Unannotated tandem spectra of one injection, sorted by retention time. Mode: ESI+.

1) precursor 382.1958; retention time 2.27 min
         M/Z     Relative
     85.0486           13
     98.0601           11
    120.0806           19
    121.0833           19
    126.0545           26
    136.0764           29
    139.0517           11
    144.0662           12
    153.0629           13
    161.9102           12
    164.1046           58
    166.0822           14
    172.0918           11
    192.1032           16
    195.0513           11
    197.1322           17
    203.0606           13
    207.0228           12
    207.1487          100
    208.1517           11
    235.1416           35
    281.0759           14
    292.2619           11
    295.1956           18
    331.2146           28
    339.1512           22
    380.1438           13
    382.1966           14

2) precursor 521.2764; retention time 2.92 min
         M/Z     Relative
    110.0718            2
    126.0549            4
    129.1023            7
    133.0606            3
    167.1180            3
    183.1495           17
    195.1133            6
    199.1074            4
    201.1231            2
    211.1444           11
    213.1226            2
    217.1188           97
    218.1214            4
    226.1196            2
    244.0930            3
    244.1292            3
    245.1136            4
    296.1595            3
    314.1715          100
    315.1735            5

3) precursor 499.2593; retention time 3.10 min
         M/Z     Relative
    110.0711           24
    129.1019            6
    155.0925           25
    156.0765            7
    181.0970           16
    183.1484           16
    191.0812           22
    199.1080            7
    209.0925           12
    211.1429            6
    213.1236            6
    217.1185          100
    218.1198           12
    266.1237           19
    296.1582            9
    300.1442            6
    302.1603            7
    314.1707           54
    315.1746            6
    318.1538           12
    346.1505           41
    347.1528           15
    363.1761           49
    364.1801           12
    446.2140           28
    447.2172            7
    474.2092           89
    475.2105           19

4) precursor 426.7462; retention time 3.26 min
         M/Z     Relative
     86.0972            4
    116.0705            6
    126.0560            3
    127.0876            5
    128.1070            5
    130.0499            4
    139.1234            3
    155.0824           12
    167.1191            4
    169.0961            3
    169.1348            9
    183.1497            9
    185.1651           11
    186.1243            4
    195.1135            5
    197.1293            6
    211.1446            9
    213.1238            4
    215.1401          100
    216.1420           13
    230.1157            3
    244.1655            3
    284.1254           10
    294.1813            3
    308.1979            3
    312.1923            3
    391.2340            3
    409.2441            3

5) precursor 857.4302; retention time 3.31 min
         M/Z     Relative
    155.0815            8
    186.1249            4
    213.1607            5
    229.1558            4
    230.1144           14
    247.1292            5
    256.1288            7
    284.1242           66
    285.1271            7
    301.1531            4
    314.1715            4
    369.2132           21
    370.2162            4
    397.2078           52
    398.2108           13
    468.2821            6
    496.2764           26
    497.2778            8
    498.2209            7
    610.3160            8
    611.3045           12
    612.3094            4
    643.3300          100
    644.3315           39
    645.3336            8
    709.3906            4
    710.3713            5
    857.4299           22

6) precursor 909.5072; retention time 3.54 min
         M/Z     Relative
    226.1197           58
    227.1220           15
    229.1548           13
    230.1143           47
    243.1375            7
    244.1310           14
    311.2086            8
    314.1741            9
    326.2079            8
    329.1822           12
    339.2049           31
    340.2084            8
    440.2490           11
    450.2346            8
    451.2227            8
    468.2468           67
    469.2490           14
    553.3374           13
    567.3130           11
    581.3302           71
    582.3315           15
    652.4036           12
    653.4018            8
    663.3723           10
    680.4002          100
    681.4015           39
    682.4030           10
    909.5048           72

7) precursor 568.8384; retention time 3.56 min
         M/Z     Relative
    115.0860            5
    116.0709            4
    129.1028           10
    133.0614            6
    169.1338           36
    183.1489            6
    197.1285           16
    198.1247            9
    213.0880           22
    214.0912            4
    215.1390            4
    226.1190           40
    227.1202            4
    228.1724            5
    230.1145          100
    231.1162           14
    241.0816            6
    243.1353            7
    311.2080            4
    328.2227           12
    338.1337            9
    339.2022           22
    340.2037            4
    356.2192            4
    409.2072            4
    440.2495            5
    468.2462           31
    469.2472            8

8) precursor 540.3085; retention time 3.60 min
         M/Z     Relative
     86.0971           12
    126.0551            6
    126.0921            5
    141.1026           12
    155.1178           20
    167.1182            6
    169.1326            6
    171.1140            5
    183.1129           13
    183.1492           18
    195.1129           10
    200.1395           71
    201.1418            6
    211.1439           13
    212.1032            6
    215.1393          100
    216.1421           11
    228.1335            9
    230.1134            8
    294.1816            7
    308.1965           16
    312.1907            9
    316.1853            6
    325.1872            5
    391.2328           11
    409.2444           12
    426.2690            8
    537.3001            9

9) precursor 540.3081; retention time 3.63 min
         M/Z     Relative
     86.0967            6
    126.0549            6
    126.0913            5
    141.1018            8
    155.1175           14
    167.1180            5
    183.1131           12
    183.1492           17
    187.1081            5
    195.1129           10
    199.1081            5
    200.1389           52
    201.1235           11
    211.1443           19
    215.1390          100
    216.1416           10
    228.1333            7
    230.1132            7
    294.1819            7
    308.1958           14
    312.1913            7
    316.1855            7
    365.2174            5
    391.2337           10
    409.2451            9
    426.2695            5
    440.2479            7
    537.3007            8

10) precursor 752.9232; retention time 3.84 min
         M/Z     Relative
    173.1289            7
    183.1488            7
    199.1082            7
    211.1443            9
    212.1038            7
    215.1398          100
    216.1429            9
    226.1184           26
    229.1550            9
    230.1141            9
    316.1873           11
    340.1616           30
    341.1635            9
    391.2325            8
    409.2427            6
    425.2497            9
    453.2452           23
    454.2456            7
    522.2668            6
    537.3022            8
    540.2762            6
    620.3384            7
    635.3513            7
    636.3413            8
    638.3499           19
    639.3535            6
    653.3608           18
    654.3636            8

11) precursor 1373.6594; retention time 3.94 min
         M/Z     Relative
    167.0837            5
    212.1030           16
    229.1546           46
    419.1924            6
    440.2496          100
    441.2529           21
    442.2505            5
    472.2044            5
    534.2197           15
    553.3332           14
    554.3344            7
    601.2635            6
    619.2770            6
    647.3018           10
    755.3840            6
    803.3210            6
    821.3318           16
    906.4178           10
    916.4032           20
    917.4026           12
    934.4152           89
    935.4170           44
    936.4229           15
   1086.5480            7
   1087.5511            5
   1145.5123            9
   1146.5175            7
   1373.6591           99

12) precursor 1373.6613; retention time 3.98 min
         M/Z     Relative
    212.1031           48
    215.1406           18
    229.1544           58
    230.1134           44
    230.1599           19
    326.1664           16
    326.2097           25
    341.1805           22
    379.2318           19
    409.2373           16
    429.2111           16
    440.2477          100
    441.2530           26
    534.2126           20
    553.3361           23
    619.2750           16
    677.3873           16
    803.3362           17
    821.3080           17
    907.4255           15
    916.4041           18
    917.4099           22
    934.4153           86
    935.4157           38
    936.4056           19
   1072.4990           17
   1145.4977           17
   1373.6643           82

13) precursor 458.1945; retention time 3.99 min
         M/Z     Relative
     86.0976            3
     99.0063            3
    104.0505            3
    110.0712            6
    116.0715            9
    120.0814            4
    129.1019            7
    136.0776            3
    154.0487           15
    166.0841            3
    169.1311            4
    170.0576            2
    172.0923            3
    183.1487           11
    195.1115            3
    196.0996            3
    197.1299            6
    202.0519           12
    202.0827            2
    212.1040            3
    213.0919            3
    214.1067            3
    215.1363            3
    226.1246            3
    229.1546          100
    230.1574           14
    263.1371           12
    360.1917            5

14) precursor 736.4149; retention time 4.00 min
         M/Z     Relative
    116.0711           11
    132.0802            8
    183.1500           12
    197.1291            6
    200.1390            6
    201.1389           25
    202.1416            6
    211.1443           10
    213.1234          100
    214.1276           13
    227.1043            5
    229.1360           18
    230.1127            7
    244.1295            5
    257.1279           33
    258.1311            7
    263.1373            5
    308.1980            6
    312.1889            6
    326.2058            8
    349.2265            9
    360.1877            5
    377.2162            8
    409.2450            5
    411.1992           11
    593.3405            5
    621.3380           11
    638.3455           12

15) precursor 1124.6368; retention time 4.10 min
         M/Z     Relative
    199.1449            3
    314.1866            3
    342.1817           10
    343.1840            3
    344.1823           10
    427.2704            3
    454.2292            5
    455.2651           11
    456.2684            4
    472.2408           11
    472.2887            5
    486.2706            3
    555.3290            3
    583.3247           35
    584.3278           14
    585.3268            4
    653.4014           12
    654.4041            5
    682.3927            5
    781.4614           55
    782.4630           23
    783.4677            7
    827.4280            5
    926.5004          100
    927.5024           49
    928.5048           17
    929.5072            3
   1124.6376           90

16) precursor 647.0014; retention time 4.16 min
         M/Z     Relative
    110.0719           37
    120.0823           93
    167.0820           40
    181.0973           36
    183.1516           51
    198.1254           37
    211.1469           40
    212.1031           40
    213.1230           46
    217.0885           41
    217.1343           42
    226.1227           57
    227.1005           40
    229.1565           63
    235.1206           42
    244.1322           54
    263.1385           93
    266.1272           62
    278.1519           44
    296.1639           47
    314.1385           41
    326.2126           35
    331.1612           36
    341.1859           38
    360.1941           59
    363.1838           36
    428.2151          100
    645.3263           44

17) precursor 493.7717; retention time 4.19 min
         M/Z     Relative
    110.0702           30
    116.0709           52
    117.0739           17
    120.0807           26
    127.0850           17
    136.0752          100
    155.0821           92
    156.0795           15
    169.1297           22
    172.1057           18
    183.1508           54
    195.1152           20
    200.1397           26
    217.1332           82
    218.1397           16
    229.1555           25
    235.1440           44
    236.1485           19
    240.1694           24
    245.1292           60
    252.1330           45
    263.1456           20
    337.2238           60
    365.2181           26
    366.2197           28
    399.2009           29
    479.2686           16
    480.2790           27

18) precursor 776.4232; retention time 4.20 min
         M/Z     Relative
    120.0797            9
    197.1291           16
    198.1318            7
    212.1024            8
    215.1401           10
    217.1344           10
    229.1540           11
    230.1135           22
    231.1162           10
    245.1129          100
    246.1160           14
    296.1981           16
    326.2081           12
    331.1595           10
    332.1627            8
    342.1805           14
    355.1605            7
    395.2649           13
    455.2630           11
    456.2658           11
    472.2920           10
    583.3231           29
    584.3254           19
    626.3497            9
    707.4092           10
    725.4168           19
    726.4230           12
    774.3786           25

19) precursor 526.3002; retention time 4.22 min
         M/Z     Relative
    116.0718           37
    129.0998           30
    130.0829           32
    144.0807           39
    155.0834           31
    158.0828           32
    159.0863           32
    171.0924           64
    181.0968           69
    183.1498           31
    195.0874           30
    195.1196           32
    197.1287           31
    199.1121           29
    201.1200           29
    210.0902           32
    215.1393           65
    221.1030           75
    227.1520           83
    229.1517          100
    255.1672           31
    273.1207           31
    295.1430           39
    297.1759           30
    308.1616           33
    312.1644           43
    395.2267           82
    413.2190           67

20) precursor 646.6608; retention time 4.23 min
         M/Z     Relative
    110.0714           45
    120.0801           39
    211.1434           26
    216.0963           23
    217.1322           26
    226.1171           34
    227.1015           30
    229.1542           51
    263.1405           22
    266.1255           24
    278.1495           37
    294.1230           22
    296.1594           39
    323.1691           24
    331.1600           30
    332.1616           22
    349.1476           45
    363.1778           43
    417.1725           26
    418.1701           26
    428.2095          100
    429.2209           32
    435.1816           24
    462.2303           53
    526.2662           30
    532.2376           82
    533.2382           35
    628.2930           26

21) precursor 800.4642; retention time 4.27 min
         M/Z     Relative
    110.0705           61
    116.0689           24
    171.0814           26
    183.1496           74
    211.1431          100
    217.1277           31
    229.1537           72
    230.1138           34
    244.1263           65
    245.1141           28
    247.1250           28
    265.1215           24
    287.1090           24
    326.2051           59
    334.1855           29
    340.1565           31
    360.1873           28
    362.1803           93
    363.1851           32
    364.1848           26
    447.2686           31
    475.2619           98
    476.2659           26
    498.3264           27
    594.3409           26
    685.3978           51
    686.4031           24
    800.4596           85

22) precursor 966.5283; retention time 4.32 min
         M/Z     Relative
    169.1338            3
    195.1102            3
    211.1431            2
    213.1220            3
    215.1362            2
    217.1307            3
    230.1138            3
    247.1227            3
    263.1377           13
    285.1252            3
    310.1401            3
    326.2060            6
    341.1848            3
    360.1911          100
    361.1944           24
    362.1981            5
    381.2123            3
    409.2066           13
    410.2053            3
    419.2288            3
    428.2097            3
    437.1977            3
    480.2770            4
    481.2855            3
    508.2723           20
    509.2727            4
    607.3424           10
    608.3440            6

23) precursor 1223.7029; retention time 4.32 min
         M/Z     Relative
     84.0815           14
    126.0543           16
    217.1218           15
    229.1555           14
    245.1153           16
    326.2097           16
    330.1767           15
    342.1822           14
    344.1741           21
    360.1898           16
    454.2208           16
    455.2624           19
    456.2704           24
    583.3208           33
    584.3250           27
    682.3876           20
    752.4773           17
    753.4785           14
    827.4230           24
    828.4246           15
    846.9255           16
    880.5248           63
    881.5248           36
    926.4895           69
    927.4960           41
    928.5025           17
   1221.6849           15
   1223.6974          100

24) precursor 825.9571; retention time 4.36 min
         M/Z     Relative
    116.0702           18
    147.0733           19
    183.1491           15
    197.1269           38
    199.1077           35
    212.1034           12
    226.1182           15
    227.1027           48
    229.1176           19
    229.1530           23
    230.1135           40
    244.1291           20
    245.1195           14
    296.1960           32
    306.1463           12
    331.1595           19
    344.1821          100
    345.1858           43
    360.1921           13
    395.2650           18
    555.3281           12
    583.3234           53
    584.3251           19
    594.3189           14
    626.3525           14
    707.4156           23
    725.4209           42
    726.4179           21

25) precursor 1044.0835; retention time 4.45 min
         M/Z     Relative
    200.1397            5
    209.0958            3
    228.1352            4
    245.1131          100
    246.1159            9
    308.2002            3
    342.1800            4
    343.1859            3
    355.1606            6
    356.1490            4
    373.1706            5
    427.2654            3
    455.2655            5
    456.2662            3
    472.2901            5
    555.3310            3
    583.3221           28
    584.3249           15
    638.3500            4
    764.4410            3
    827.4284           24
    828.4291           14
    829.4310            3
    865.4730            7
    926.4976            4
    927.4942            3
    933.5419            4
   1032.6019            7

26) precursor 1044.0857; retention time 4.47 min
         M/Z     Relative
    148.0620            4
    200.1395            5
    245.1130          100
    246.1159            9
    247.1191            4
    308.1943            8
    342.1802            9
    355.1593           10
    356.1457            5
    373.1710            7
    409.2433            4
    455.2636            8
    456.2700            4
    472.2892            6
    486.2668            4
    555.3284            3
    583.3220           27
    584.3253           11
    638.3494            5
    683.3965            4
    810.4065            4
    827.4285           28
    828.4304           15
    829.4316            5
    834.4601            4
    865.4751            4
    866.4846            3
   1032.6089            8

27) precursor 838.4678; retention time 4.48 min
         M/Z     Relative
    120.0809            7
    148.0615            5
    173.1286            5
    197.1292            7
    198.1236            5
    217.1337            6
    226.1185           13
    245.1125          100
    246.1154           10
    296.1956            6
    340.1603           14
    342.1803           10
    355.1616            7
    425.2521            6
    453.2425           14
    455.2622           14
    456.2656            6
    472.2884            7
    583.3215           30
    584.3265           11
    635.3502            7
    636.3433            6
    638.3477           10
    639.3486            6
    653.3578           10
    654.3670            5
    827.4331            9
    828.4322            6

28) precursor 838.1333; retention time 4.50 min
         M/Z     Relative
    169.1337            5
    173.1281            5
    197.1274            8
    212.1008            5
    226.1203           10
    245.1128          100
    246.1163           10
    296.1971            5
    314.1863            6
    340.1593           12
    342.1801            8
    356.1415            5
    425.2541            6
    427.2710            5
    453.2426           17
    455.2635           15
    456.2662            5
    472.2900            8
    522.2665            5
    537.3019            7
    555.3239            6
    583.3206           29
    584.3216           10
    638.3499            8
    653.3608           13
    654.3635            5
    827.4282           10
    828.4305            5

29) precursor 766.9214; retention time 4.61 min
         M/Z     Relative
    169.1326           59
    195.1118           12
    197.1285           23
    199.1068           35
    217.1328           13
    227.1021           31
    229.1181           12
    245.1299           13
    247.1331           13
    268.2001           12
    292.1290           27
    296.1987           16
    310.1401           33
    342.1802           17
    344.1801           90
    345.1843           21
    381.2122           33
    409.2072          100
    410.2141           12
    427.2759           18
    455.2616           22
    472.2887           16
    480.2846           27
    508.2768           51
    509.2774           29
    583.3229           63
    584.3249           24
    682.3841           14

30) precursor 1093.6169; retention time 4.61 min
         M/Z     Relative
    120.0815            7
    199.1088            7
    227.1031           31
    228.1048            7
    229.1172           13
    247.1267            8
    308.1979            7
    342.1787           13
    344.1803          100
    345.1844           23
    346.1840            8
    355.1513            7
    454.2272            8
    455.2614            7
    456.2701            8
    472.2418           13
    583.3235           24
    584.3226           13
    638.3482           11
    682.3900            7
    809.4227            7
    865.4825           10
    866.4768            7
    926.4951           46
    927.4991           27
    933.5391            8
   1032.6122           10
   1033.6060            8

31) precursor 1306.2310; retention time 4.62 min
         M/Z     Relative
    227.1014           18
    229.1165            8
    245.1354           11
    247.1334            9
    326.1724           12
    327.2109            9
    340.1630           14
    342.1794            8
    344.1803          100
    345.1841           24
    427.2691           11
    453.2411           14
    454.2216           10
    455.2652           23
    456.2585            8
    472.2361           25
    472.2867           13
    540.2678            8
    583.3205           47
    584.3293           19
    636.3563            9
    638.3469            8
    653.3638           32
    926.4972           60
    927.4948           40
    928.5020           15
   1025.5691            9
   1032.6222           13

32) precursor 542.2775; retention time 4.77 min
         M/Z     Relative
    116.0703          100
    127.0877           39
    136.0759           78
    138.1308           25
    147.0772           35
    155.0781           60
    183.1503           66
    187.1076           48
    211.1454           24
    213.0891           58
    214.0921           29
    217.1309           27
    229.1574           84
    233.1405           40
    240.1317           26
    240.1737           35
    245.1275           26
    252.1315           35
    255.1222           37
    266.1514           30
    268.1631           26
    284.1621           43
    337.2227           82
    358.1913           30
    365.2155           52
    386.1810           35
    481.2649           25
    505.2531           44

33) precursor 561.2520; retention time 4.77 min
         M/Z     Relative
    115.0888           39
    120.0783           21
    183.1491           19
    254.1045           19
    255.1114           20
    309.1017           23
    339.2003           21
    343.1607           20
    394.1966           33
    394.7011           26
    398.6640           26
    430.1902           28
    430.6808           24
    431.1913           18
    441.2148           47
    441.7143           22
    443.2154           35
    475.7202           44
    499.2302           22
    511.7150           27
    525.2546          100
    525.7597           67
    526.2322           23
    526.2651           23
    538.2708           21
    547.2426           20
    547.7659           25
    561.2492           70

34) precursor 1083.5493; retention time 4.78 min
         M/Z     Relative
     84.0852            8
     86.0985            9
    183.1487           11
    187.1052           10
    245.1155           16
    337.2199           21
    338.2273            8
    360.1929            7
    365.2156           15
    409.2179           11
    475.2328            9
    577.2775           13
    589.2870            7
    594.3099           10
    609.3362           19
    677.3634            7
    684.7586            7
    719.3439            9
    720.3428           11
    761.4003           13
    775.4106            8
    809.4359            8
    839.4231           17
    840.4327            9
    972.5237           11
   1055.5461           17
   1056.5688            8
   1083.5500          100

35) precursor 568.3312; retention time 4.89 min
         M/Z     Relative
     86.0966           81
    110.0693           63
    129.1033           88
    145.0475           61
    166.0541           54
    188.1234           51
    197.1304           54
    199.1114           58
    213.1267           52
    261.9881           50
    269.1816           59
    279.0590           64
    322.1675           58
    330.1297           56
    341.1088           52
    350.6875           51
    352.1967           66
    379.1656           72
    380.2463           50
    409.2469          100
    420.6848           52
    443.1273           53
    448.2049           78
    459.1963           51
    494.5508           55
    545.3065           85
    554.2584           52
    558.2622           54

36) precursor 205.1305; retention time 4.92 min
         M/Z     Relative
     77.0376           24
     79.0535           14
     86.0266           12
     87.0436           13
     91.0519           10
    103.0546           25
    105.0701          100
    106.0750           13
    117.9748            8
    118.0668           14
    121.0891           10
    128.0594            9
    130.0873            9
    132.0787           16
    136.9825           12
    146.0716           10
    147.0510            8
    147.0872           10
    148.0724            8
    151.0699            9
    151.0870           10
    152.0365            8
    153.0210            8
    156.0579            9
    166.0746           10
    170.0534            8
    179.0023           10
    202.0251            8

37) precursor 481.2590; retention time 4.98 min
         M/Z     Relative
     86.0967            8
     91.0558            9
    129.1008            9
    149.1096            8
    155.0614            8
    164.0495            7
    172.1031           14
    202.1156            9
    210.9943            8
    226.1206           13
    229.1556           10
    233.1856           13
    248.1041            8
    249.0913            8
    251.0969            8
    259.0622            8
    274.8876            8
    302.1896            8
    324.8922            9
    363.0947            8
    363.9664            8
    365.6863            8
    373.9508            8
    380.1226            8
    380.8864            8
    389.1278            8
    392.8422            8
    481.2593          100

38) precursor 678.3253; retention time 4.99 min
         M/Z     Relative
     56.0539            8
     99.1057            9
    116.0704           22
    183.1491           41
    184.1486           16
    205.1195           11
    209.1676            8
    211.1431           49
    215.1393           10
    229.1551           13
    258.0504           10
    291.1395            8
    325.1281          100
    325.1999           11
    326.1311           18
    326.2050           12
    343.1866            8
    344.1767           10
    353.1236           79
    353.1803           14
    354.1262           16
    358.0331            9
    394.0566            9
    425.5016            8
    447.2336           12
    450.1734           15
    498.2537            9
    608.2993            8

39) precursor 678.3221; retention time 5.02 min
         M/Z     Relative
    141.0701            7
    183.1485           37
    184.1517           11
    211.1436           31
    211.1965            7
    230.0535           12
    233.0829            6
    240.0394           19
    245.1030            7
    253.1549           11
    258.0517           15
    258.0937            8
    325.1286          100
    326.1300           15
    326.2033           15
    327.1409            8
    353.1240           56
    354.1290           10
    355.1315           10
    356.1324            7
    360.1888           10
    451.1824            7
    533.2115            8
    537.0927            7
    553.9033            7
    561.2302            7
    635.2638           13
    668.8057            7

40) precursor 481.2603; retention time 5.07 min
         M/Z     Relative
     85.0229           11
    111.0769           12
    115.0056           10
    145.0213           10
    147.0415           10
    177.0239           10
    181.0978           17
    187.1215           15
    199.1071           11
    252.1311           15
    253.1295           12
    263.0359           10
    269.1058           16
    276.1414           10
    285.1402           11
    290.1635           11
    294.1748           10
    312.9474           10
    314.1582           11
    342.7006           11
    343.3633           10
    353.6720           10
    376.1594           13
    425.1875           10
    440.1199           12
    470.7222           11
    479.2683           16
    481.2611          100

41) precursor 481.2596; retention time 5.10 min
         M/Z     Relative
     95.0623            9
    101.0585           11
    107.0641            9
    110.0715           16
    124.0424            9
    130.0920            8
    147.1211           12
    159.1148           11
    166.0619            8
    172.0974            9
    197.1250           10
    201.0883           11
    203.0181            8
    203.0946            8
    217.1453            9
    222.1209            9
    223.1174            8
    226.1576            8
    251.1347            9
    254.0977           12
    313.2019           11
    333.0909           10
    337.6814            9
    352.2380            8
    356.0873            8
    372.1022            8
    450.2275            8
    481.2602          100

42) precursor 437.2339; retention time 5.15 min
         M/Z     Relative
     85.9916           11
     94.0716           11
    119.0438           11
    122.0644           11
    129.1075           16
    133.0400           11
    155.0984           11
    167.0583           12
    172.0982           12
    181.0961           16
    185.0706           11
    191.1537           11
    212.0841           14
    213.0657           16
    217.1119           11
    234.9053           14
    237.9772           12
    239.0609           11
    243.1218           11
    254.1044           15
    273.1797           11
    280.1423           80
    295.1813           19
    335.6534           11
    363.1930           11
    364.1862           12
    395.2371           12
    437.2343          100

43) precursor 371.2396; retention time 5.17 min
         M/Z     Relative
     91.0520           12
     99.0661           13
    100.9716           13
    117.1451           14
    130.0760           14
    131.0162           12
    137.0721           12
    143.0484           11
    172.0966           12
    181.0925           14
    181.1283           11
    189.0078           11
    195.0627           13
    199.0778           12
    211.1426           15
    229.9204           12
    234.1048           11
    247.9287           15
    271.9340           12
    279.9830           12
    288.9843           14
    297.9953           13
    299.9751           11
    323.1531           11
    329.1902           13
    331.1563           13
    353.9646           13
    371.2393          100

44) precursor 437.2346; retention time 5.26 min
         M/Z     Relative
    134.0899           11
    147.1162           11
    148.1136           10
    160.0459           10
    183.0569           10
    190.1213           10
    202.8623           10
    213.0841           10
    226.1757           12
    228.9690           14
    233.1147           10
    233.1887           12
    238.0447           10
    241.1320           10
    248.9187           14
    254.0190           10
    264.9922           11
    272.0933           12
    273.9820            9
    282.2193           13
    296.1213            9
    327.1476           10
    328.2292           11
    331.2143           13
    347.9569           11
    367.2311           10
    372.8291           10
    437.2345          100

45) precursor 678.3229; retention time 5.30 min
         M/Z     Relative
     72.0643            4
     86.0967            3
    116.0724           14
    120.0807            3
    130.0829            3
    183.1494           80
    184.1529           10
    211.1434           65
    212.1460            9
    212.1768            4
    229.1526           13
    230.1579            6
    240.0407           13
    241.0412            4
    258.0494           55
    286.1097            4
    325.1297          100
    326.1328           17
    326.2070           31
    327.2056            9
    353.1231           68
    354.1254           19
    355.1324            5
    450.1788           24
    451.1821            4
    505.8386            3
    563.2583            5
    564.2634            4

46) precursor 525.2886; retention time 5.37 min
         M/Z     Relative
    116.0732            9
    124.9539            8
    129.0995            9
    138.0618            8
    144.1082            8
    147.0318            9
    155.0712            9
    172.0988            8
    177.1190           10
    201.0938            8
    257.0056            8
    312.1038            9
    315.2061            8
    320.2046            9
    326.1436            8
    327.1711            9
    344.0375            9
    351.2573            9
    353.2121            8
    360.1837            8
    366.0835            8
    396.8312            9
    403.2125            9
    427.2910            8
    429.9990            8
    461.1631            8
    461.2518            8
    525.2867          100

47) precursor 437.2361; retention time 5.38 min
         M/Z     Relative
     87.0570            9
     99.0542           11
    110.0714           10
    112.0720            8
    129.1000           12
    135.1368           13
    142.0017            8
    143.9174            8
    153.0628            8
    164.9953            9
    176.9841            9
    197.0997            9
    223.1665            8
    233.1894           34
    234.0682            9
    240.0792           11
    243.8577            9
    285.2690            8
    287.1258            8
    309.0420            8
    329.1687            8
    345.3069            8
    367.8025            8
    383.3963           11
    388.1909            8
    419.0797            9
    425.1675            8
    437.2352          100

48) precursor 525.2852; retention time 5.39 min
         M/Z     Relative
    101.0604            9
    105.0334           10
    130.0601            9
    136.0674            8
    151.0870            8
    172.0984           15
    182.9680            8
    199.2067            7
    210.1576            8
    213.0956            7
    268.1434            7
    282.1423            8
    305.1857            8
    321.9106            7
    345.1481            8
    359.1846            8
    365.0970            8
    378.6819            7
    401.0755            7
    426.9499            7
    429.0843            7
    444.2828            8
    459.1300            8
    463.2561            7
    480.2359           10
    506.2317            8
    523.2675            9
    525.2865          100

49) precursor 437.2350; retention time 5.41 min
         M/Z     Relative
    101.0745           13
    112.0616           10
    136.9267           13
    144.0844           10
    156.9782           10
    162.1076           10
    176.1601           13
    180.9838           10
    187.0372           14
    194.9818           10
    198.9404           10
    207.1247           11
    213.0905           10
    225.0635           11
    233.1883           48
    250.0585           12
    253.1882           10
    275.0207           10
    293.1631           10
    303.1094           11
    315.0960           13
    334.9554           13
    335.1219           10
    361.1049           11
    363.1817           10
    366.8465           10
    376.1758           10
    437.2326          100

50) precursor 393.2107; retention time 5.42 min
         M/Z     Relative
     79.0536           11
     99.0404           12
    112.9682           12
    128.9495           10
    137.1362           12
    137.8307           13
    140.0473           10
    149.0201           13
    156.9881           11
    158.9318           12
    175.0484           11
    176.0994           11
    187.0480           11
    189.1390           12
    210.1030           11
    222.1475           12
    257.0790           13
    280.0363           12
    281.1684           10
    285.0616           13
    295.1867           13
    303.1440           11
    308.0087           11
    327.1137           11
    328.9931           11
    344.1962           12
    391.2085           16
    393.2097          100

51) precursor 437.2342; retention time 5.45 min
         M/Z     Relative
     87.0474            8
    110.9785            6
    113.9657            6
    120.0786            7
    144.0649            8
    145.1004            6
    165.1258            8
    172.0981            6
    185.0500            7
    187.0265            7
    191.1346            6
    194.0477            7
    194.1031            8
    199.0379            8
    215.0387            7
    233.1937           12
    242.0733            8
    257.1359            7
    258.9599            7
    266.1457            8
    271.1239            7
    271.8051            8
    288.9480            6
    316.0533            7
    316.1346            7
    330.1125            6
    338.6759            7
    437.2348          100

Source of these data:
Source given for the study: environmental samples
Acquired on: maXis
Preparation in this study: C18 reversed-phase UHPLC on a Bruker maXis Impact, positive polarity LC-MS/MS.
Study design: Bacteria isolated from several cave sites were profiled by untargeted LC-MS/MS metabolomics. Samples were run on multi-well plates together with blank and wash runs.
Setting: cave
Material: bacterial isolate
Title: Cave Bacteria Metabolic Profiling
Tags: Cave Bacteria
